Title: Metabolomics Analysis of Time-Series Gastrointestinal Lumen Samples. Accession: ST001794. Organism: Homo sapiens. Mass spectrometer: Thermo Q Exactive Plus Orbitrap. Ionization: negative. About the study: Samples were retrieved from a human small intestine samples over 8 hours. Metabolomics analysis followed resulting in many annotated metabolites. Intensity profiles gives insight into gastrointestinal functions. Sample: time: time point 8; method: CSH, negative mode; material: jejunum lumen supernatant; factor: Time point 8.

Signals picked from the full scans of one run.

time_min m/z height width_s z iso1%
11.61 469.0277 6.3e5 43 1 24
11.61 481.3292 3.4e5 26 - -
11.61 445.2203 1.7e5 3 - -
11.61 511.0155 1.3e5 5 - -
11.62 280.9777 2.4e5 10 - -
11.62 374.0130 2.1e5 11 - -
11.62 483.3263 1.8e5 6 - -
11.63 212.0962 3.1e5 4 - -
11.63 373.0457 2.2e5 27 - -
11.63 212.0482 2.0e5 3 - -
11.63 220.0191 1.7e5 4 - -
11.63 805.6211 1.4e5 3 - -
11.63 494.9196 1.4e5 7 - -
11.64 368.2459 4.0e5 47 - -
11.65 140.9857 3.7e5 2 - -
11.65 137.0259 1.9e5 4 - -
11.65 240.1050 1.8e5 3 - -
11.65 316.9837 2.9e5 4 - -
11.65 482.3317 1.4e5 5 - -
11.65 242.9845 1.2e5 7 - -
11.66 291.0429 3.9e5 59 - -
11.66 212.0517 1.8e5 6 - -
11.66 508.3748 1.6e5 3 - -
11.66 394.2620 1.6e5 6 - -
11.67 141.0103 2.5e5 20 - -
11.67 115.9191 1.8e5 3 - -
11.67 404.9504 1.5e5 3 - -
11.68 220.9948 1.5e5 18 - -
11.68 135.0342 2.5e5 7 - -
11.68 276.9421 2.4e5 19 - -
11.68 181.0081 2.1e5 6 - -
11.68 439.2824 2.0e5 8 - -
11.68 551.0308 1.7e5 18 - -
11.68 430.9677 1.6e5 3 - -
11.69 370.2430 1.8e5 2 - -
11.72 369.2395 6.6e5 47 - -
11.72 332.9946 2.1e5 4 - -
11.72 414.9974 1.6e5 7 - -
11.72 379.2793 1.5e5 7 - -
11.72 137.0256 1.3e5 4 - -
11.73 137.0259 2.5e5 8 - -
11.74 507.3733 5.8e5 27 - -
11.74 379.2673 4.6e5 4 1 15
11.74 450.3136 2.6e5 11 - -
11.74 705.5507 2.3e5 2 - -
11.74 176.9824 1.9e5 3 - -
11.74 1002.8077 1.3e5 3 - -
11.75 426.9810 3.7e5 20 - -
11.75 135.0342 2.9e5 7 - -
11.75 405.3026 2.4e5 3 - -
11.75 128.0031 2.3e5 5 - -
11.75 365.2663 2.3e5 2 - -
11.75 417.3209 1.8e5 4 - -
11.75 391.4331 1.7e5 3 - -
11.75 141.0088 3.2e5 18 - -
11.75 213.0196 1.7e5 17 - -
11.75 533.4050 1.4e5 5 - -
11.75 304.2090 1.3e5 9 - -
11.76 363.2563 2.2e5 5 - -
11.76 412.9655 1.9e5 7 - -
11.77 383.1737 2.8e5 7 - -
11.77 225.1097 2.3e5 7 - -
11.77 341.1265 1.9e5 5 - -
11.77 213.0891 1.7e5 9 - -
11.78 356.2798 2.4e5 6 - -
11.78 166.0315 9.6e5 32 - -
11.78 276.9908 8.0e5 93 - -
11.78 306.0256 3.7e5 43 - -
11.78 194.9875 3.1e5 15 - -
11.78 262.9754 2.9e5 7 - -
11.78 224.0223 2.5e5 25 - -
11.78 240.1050 2.3e5 4 - -
11.78 209.0659 1.9e5 5 - -
11.78 186.0382 1.8e5 3 - -
11.78 279.2320 1.6e5 6 - -
11.79 358.9939 9.8e5 110 1 9
11.79 214.0799 9.3e5 25 1 10
11.79 198.0582 4.6e5 3 - -
11.79 359.1522 3.0e5 9 - -
11.79 258.0786 1.6e5 5 - -
11.79 290.1753 1.6e5 8 - -
11.80 316.1032 6.2e5 9 1 13
11.80 344.9781 6.1e5 10 - -
11.80 269.0876 4.8e5 6 - -
11.80 226.0897 4.3e5 9 - -
11.80 256.0821 3.3e5 8 - -
11.80 211.2262 2.8e5 11 - -
11.80 508.3742 2.0e5 7 - -
11.80 272.0951 2.0e5 9 - -
11.80 188.9704 1.8e5 2 - -
11.81 465.3237 3.5e5 9 - -
11.81 330.9627 2.1e5 5 - -
11.81 300.1255 1.7e5 7 - -
11.81 302.9681 1.5e5 4 - -
11.81 141.0454 4.0e5 6 - -
11.81 405.3027 2.1e5 4 - -
11.81 352.2119 2.0e5 4 - -
11.81 233.1539 1.6e5 8 - -
11.81 672.4145 1.5e5 7 - -
11.82 143.0196 4.8e5 89 - -
11.82 135.0344 2.8e5 5 - -
11.82 212.0517 2.5e5 20 - -
11.82 274.1805 2.1e5 8 - -
11.82 136.9897 1.9e5 6 - -
11.82 277.0274 1.5e5 8 - -
11.83 331.2664 5.9e5 30 - -
11.83 198.0464 2.0e5 4 - -
11.83 391.1415 1.6e5 9 - -
11.83 302.0878 1.4e5 3 - -
11.84 577.4130 4.0e5 23 1 47
11.84 344.9293 1.7e5 4 - -
11.84 778.5938 1.5e5 12 - -
11.84 176.9824 1.5e5 3 - -
11.84 492.3608 5.2e5 20 - -
11.84 276.9420 2.5e5 2 - -
11.84 227.2007 2.4e5 5 - -
11.84 843.8889 1.5e5 9 - -
11.85 214.0790 1.1e6 155 - -
11.86 139.0055 5.8e5 3 - -
11.86 387.0616 1.9e5 3 - -
11.86 115.9191 1.7e5 2 - -
11.87 156.9796 1.7e5 6 - -
11.87 213.0227 1.5e5 4 - -
11.87 116.9270 1.4e5 5 - -
11.89 551.0305 1.4e5 6 - -
11.90 212.1271 8.5e5 5 - -
11.90 358.9450 2.0e5 6 - -
11.90 379.2793 1.8e5 5 - -
11.90 391.1461 1.5e5 5 - -
11.90 332.2696 1.5e5 6 - -
11.90 210.9305 1.4e5 3 - -
11.90 212.0148 1.3e6 3 - -
11.91 141.0102 2.6e5 6 - -
11.91 215.0812 1.3e5 3 - -
11.92 159.9742 2.8e5 14 - -
11.92 777.5911 2.7e5 4 - -
11.92 212.0476 1.8e5 4 - -
11.93 819.6381 5.6e5 6 1 59
11.93 1001.8038 4.3e5 3 1 66
11.93 469.2645 3.8e5 11 1 19
11.93 620.4632 2.2e5 5 - -
11.93 892.6798 2.2e5 3 - -
11.93 705.5513 2.2e5 6 - -
11.93 391.4318 1.6e5 3 - -
11.93 759.6157 1.5e5 6 - -
11.93 805.6212 1.4e5 5 - -
11.93 396.9296 1.4e5 8 - -
11.93 212.1333 1.2e6 3 1 12
11.93 398.9857 2.3e5 7 - -
11.93 213.0220 1.5e5 2 - -
11.94 135.0343 2.7e5 7 - -
11.95 416.9524 2.0e5 2 - -
11.95 148.1116 1.6e5 5 - -
11.96 1115.8907 3.1e5 4 - -
11.96 192.9572 1.7e5 4 - -
11.96 213.0891 1.6e5 8 - -
11.96 347.0102 1.5e5 6 - -
11.97 279.2321 1.3e5 5 - -
11.98 198.0515 3.2e5 4 - -
11.98 334.9494 2.0e5 6 - -
11.99 394.2623 1.6e5 2 - -
12.00 481.3292 5.0e5 24 - -
12.00 445.3526 1.7e5 4 - -
12.00 215.0817 1.5e5 3 - -
12.00 619.4601 3.8e5 20 - -
12.00 441.2796 1.3e5 4 - -
12.01 379.2669 4.3e5 26 - -
12.01 820.6407 3.0e5 7 - -
12.01 886.9397 1.7e5 3 - -
12.01 245.0672 1.5e5 10 - -
12.01 334.1057 1.3e5 10 - -
12.02 212.0926 4.4e5 50 - -
12.02 213.1358 1.5e5 8 - -
12.02 304.2071 1.4e5 5 - -
12.03 141.0467 2.8e5 5 - -
12.03 143.9899 1.9e5 6 - -
12.03 412.9654 1.3e5 8 - -
12.03 140.9863 2.0e5 4 - -
12.05 706.5546 1.4e5 4 - -
12.06 445.2202 2.1e5 8 - -
12.06 483.3264 2.1e5 6 - -
12.06 304.2109 1.4e5 5 - -
12.06 212.0145 1.2e6 5 - -
12.06 212.0963 2.9e5 25 - -
12.06 821.6387 1.9e5 2 - -
12.06 941.7824 1.6e5 5 - -
12.06 942.7863 1.6e5 5 - -
12.06 759.6170 1.5e5 2 - -
12.06 240.1050 1.4e5 3 - -
12.06 423.2751 1.4e5 10 - -
12.07 211.2261 2.7e5 3 - -
12.07 282.9747 1.6e5 4 - -
12.08 1115.8907 4.5e5 5 - -
12.08 1073.8422 3.8e5 3 - -
12.08 885.9357 3.2e5 5 - -
12.08 933.7245 2.9e5 5 1 85
12.08 118.9680 2.7e5 12 - -
12.08 891.6771 2.7e5 4 - -
12.08 212.9261 2.6e5 12 - -
12.08 1056.8712 2.5e5 4 - -
